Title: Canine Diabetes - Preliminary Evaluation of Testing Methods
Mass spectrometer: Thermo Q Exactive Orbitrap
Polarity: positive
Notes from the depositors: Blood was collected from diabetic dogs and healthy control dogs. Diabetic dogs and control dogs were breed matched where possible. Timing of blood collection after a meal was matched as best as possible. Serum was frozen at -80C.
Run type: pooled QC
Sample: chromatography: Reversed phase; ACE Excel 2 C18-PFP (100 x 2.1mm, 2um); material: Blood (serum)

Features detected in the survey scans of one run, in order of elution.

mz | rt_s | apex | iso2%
73.5316 | 469 | 1.2e5 | -
402.2324 | 469 | 1.0e5 | -
114.0733 | 469 | 1.1e5 | -
79.0178 | 470 | 4.4e5 | -
90.5067 | 470 | 1.6e5 | -
209.0660 | 470 | 2.2e5 | -
102.0607 | 470 | 2.6e5 | -
90.5481 | 470 | 1.2e5 | -
90.5066 | 471 | 1.5e5 | -
236.1308 | 471 | 1.2e5 | -
82.0192 | 471 | 1.0e5 | -
82.0221 | 471 | 6.3e5 | -
432.2796 | 471 | 3.1e5 | -
102.0062 | 471 | 2.5e5 | -
130.5088 | 471 | 1.8e5 | -
77.9985 | 471 | 1.8e5 | -
90.5029 | 471 | 1.2e5 | -
73.5316 | 471 | 1.2e5 | -
88.5090 | 471 | 9.7e4 | -
217.0499 | 472 | 6.6e5 | 4
149.0629 | 472 | 1.0e5 | -
83.5169 | 472 | 2.2e5 | -
90.5066 | 472 | 1.5e5 | -
255.9433 | 473 | 1.2e5 | -
79.0178 | 473 | 5.0e5 | -
159.5562 | 473 | 2.4e5 | -
200.5831 | 473 | 1.1e5 | -
168.5618 | 473 | 4.2e5 | -
197.0998 | 473 | 1.5e5 | -
73.5316 | 473 | 1.0e5 | -
102.0075 | 474 | 2.2e5 | -
83.5168 | 474 | 2.2e5 | -
82.0221 | 474 | 5.2e5 | -
77.9985 | 474 | 1.7e5 | -
95.0438 | 475 | 2.1e5 | -
90.5067 | 475 | 1.7e5 | -
82.0221 | 475 | 5.5e5 | -
99.0138 | 476 | 3.1e5 | -
90.5067 | 477 | 1.7e5 | -
73.5316 | 477 | 1.2e5 | -
102.0062 | 477 | 2.4e5 | -
77.9985 | 477 | 1.5e5 | -
79.0178 | 478 | 4.3e5 | -
97.5338 | 478 | 9.8e4 | -
337.0885 | 479 | 1.4e5 | -
73.5316 | 479 | 1.1e5 | -
476.3059 | 479 | 2.6e5 | -
90.5496 | 479 | 1.1e5 | -
90.5064 | 479 | 1.4e5 | -
83.5169 | 480 | 2.1e5 | -
247.1069 | 480 | 1.7e5 | -
136.1118 | 480 | 1.0e5 | -
90.5065 | 480 | 1.6e5 | -
101.9251 | 480 | 9.6e4 | -
199.9871 | 481 | 6.5e5 | -
90.0086 | 481 | 9.0e4 | -
83.5168 | 481 | 2.0e5 | -
155.1175 | 481 | 2.5e5 | -
90.5066 | 481 | 1.7e5 | -
77.9985 | 481 | 1.6e5 | -
109.0416 | 482 | 1.9e5 | -
88.5090 | 482 | 9.0e4 | -
79.0178 | 482 | 3.7e5 | -
73.5316 | 482 | 1.1e5 | -
83.5169 | 483 | 2.0e5 | -
95.0437 | 484 | 2.1e5 | -
149.0231 | 484 | 2.0e5 | -
90.5068 | 484 | 1.6e5 | -
82.0221 | 484 | 5.7e5 | -
77.9985 | 484 | 1.6e5 | -
83.5168 | 485 | 2.1e5 | -
147.0306 | 485 | 1.7e5 | -
73.5316 | 485 | 1.2e5 | -
79.0178 | 485 | 3.9e5 | -
102.0062 | 486 | 2.5e5 | -
127.1115 | 486 | 1.4e5 | -
520.3321 | 486 | 1.7e5 | -
146.0929 | 486 | 2.5e5 | -
219.1093 | 486 | 1.2e5 | -
95.0438 | 487 | 2.1e5 | -
109.1013 | 487 | 9.4e4 | -
83.5168 | 487 | 2.1e5 | -
77.9985 | 487 | 1.6e5 | -
79.0178 | 487 | 4.1e5 | -
73.5316 | 487 | 1.2e5 | -
90.5066 | 488 | 1.6e5 | -
102.1409 | 488 | 1.1e5 | -
82.0191 | 488 | 1.1e5 | -
330.2027 | 488 | 8.9e4 | -
101.9253 | 488 | 1.0e5 | -
79.0178 | 489 | 4.2e5 | -
169.0856 | 489 | 1.2e5 | -
83.5168 | 489 | 2.2e5 | -
77.9985 | 490 | 1.5e5 | -
102.0609 | 490 | 2.8e5 | -
90.5061 | 490 | 1.4e5 | -
102.0063 | 491 | 2.7e5 | -
229.0965 | 491 | 1.1e5 | -
79.0178 | 491 | 3.9e5 | -
73.5316 | 491 | 1.3e5 | -
82.0221 | 491 | 6.0e5 | -
154.9899 | 491 | 4.8e5 | -
83.5169 | 491 | 2.1e5 | -
90.5066 | 491 | 1.6e5 | -
564.3579 | 492 | 1.1e5 | -
427.1854 | 492 | 9.6e4 | -
95.0438 | 493 | 2.2e5 | -
83.5169 | 493 | 2.2e5 | -
77.9985 | 494 | 1.6e5 | -
342.0846 | 494 | 1.4e5 | -
133.0315 | 494 | 1.3e5 | -
233.1250 | 494 | 9.1e4 | -
120.0555 | 495 | 1.2e5 | -
270.1151 | 495 | 1.1e5 | -
292.0970 | 495 | 1.1e5 | -
155.5045 | 495 | 9.6e4 | -
77.9985 | 496 | 1.6e5 | -
82.0221 | 496 | 6.0e5 | -
83.5169 | 496 | 2.3e5 | -
73.5317 | 496 | 1.4e5 | -
90.5067 | 496 | 1.8e5 | -
79.0178 | 497 | 3.8e5 | -
202.1440 | 497 | 2.4e5 | -
83.5169 | 497 | 2.1e5 | -
77.9985 | 497 | 1.6e5 | -
112.5196 | 498 | 9.1e4 | -
82.0191 | 498 | 1.2e5 | -
79.0178 | 499 | 3.6e5 | -
97.0759 | 499 | 1.1e5 | -
73.5316 | 499 | 1.2e5 | -
82.0221 | 500 | 5.8e5 | -
83.5169 | 500 | 2.0e5 | -
90.5061 | 500 | 1.5e5 | -
88.5090 | 500 | 9.4e4 | -
73.5316 | 500 | 1.0e5 | -
102.0064 | 500 | 3.0e5 | -
137.1322 | 501 | 1.9e5 | -
90.5067 | 501 | 1.8e5 | -
234.1310 | 502 | 6.6e5 | -
82.0221 | 502 | 6.3e5 | -
79.0178 | 502 | 4.0e5 | -
231.1122 | 502 | 2.2e5 | -
209.1143 | 502 | 4.4e5 | -
109.0416 | 503 | 2.0e5 | -
169.1219 | 503 | 1.6e5 | -
73.5316 | 503 | 1.2e5 | -
151.1114 | 503 | 1.1e5 | -
150.1275 | 503 | 1.0e5 | -
90.5497 | 503 | 1.1e5 | -
235.0934 | 504 | 1.3e5 | -
168.1092 | 504 | 1.5e5 | -
88.5090 | 504 | 1.0e5 | -
146.4993 | 504 | 9.7e4 | -
172.1328 | 504 | 2.3e5 | -
82.0221 | 505 | 6.1e5 | -
251.1847 | 505 | 2.5e5 | -
289.1175 | 505 | 1.4e5 | -
90.0086 | 505 | 9.8e4 | -
194.1149 | 505 | 5.0e5 | -
273.1665 | 505 | 3.5e5 | -
83.5169 | 505 | 2.2e5 | -
342.0845 | 505 | 2.1e5 | -
202.5193 | 505 | 1.8e5 | -
133.0315 | 505 | 1.6e5 | -
77.9985 | 505 | 1.6e5 | -
73.5316 | 505 | 1.1e5 | -
103.5316 | 505 | 9.0e4 | -
79.0178 | 506 | 3.5e5 | -
193.9732 | 506 | 1.6e5 | -
73.5316 | 506 | 1.4e5 | -
145.1221 | 507 | 6.3e5 | -
133.0647 | 507 | 3.7e5 | -
153.5778 | 507 | 1.9e5 | -
90.5499 | 507 | 9.5e4 | -
307.1106 | 507 | 9.1e4 | -
90.5068 | 507 | 2.0e5 | -
83.5169 | 507 | 2.2e5 | -
357.2348 | 508 | 8.9e4 | -
79.0178 | 508 | 3.3e5 | -
102.0065 | 508 | 3.1e5 | -
95.0438 | 508 | 2.6e5 | -
83.5169 | 508 | 2.2e5 | -
207.1587 | 509 | 2.8e5 | -
229.1406 | 509 | 2.6e5 | -
79.0178 | 510 | 3.8e5 | -
459.2556 | 510 | 4.2e5 | -
340.0307 | 510 | 9.9e4 | -
313.0698 | 510 | 5.0e5 | -
385.2188 | 510 | 4.5e5 | -
150.5237 | 510 | 2.0e5 | -
128.0277 | 510 | 9.7e4 | -
74.0235 | 511 | 4.3e5 | -
175.0129 | 511 | 3.4e5 | -
158.5260 | 511 | 3.1e5 | -
197.5094 | 511 | 2.2e5 | -
83.5169 | 511 | 2.0e5 | -
136.5311 | 511 | 1.3e5 | -
201.0502 | 511 | 1.1e5 | -
107.0128 | 511 | 9.9e4 | -
170.0339 | 511 | 7.1e5 | -
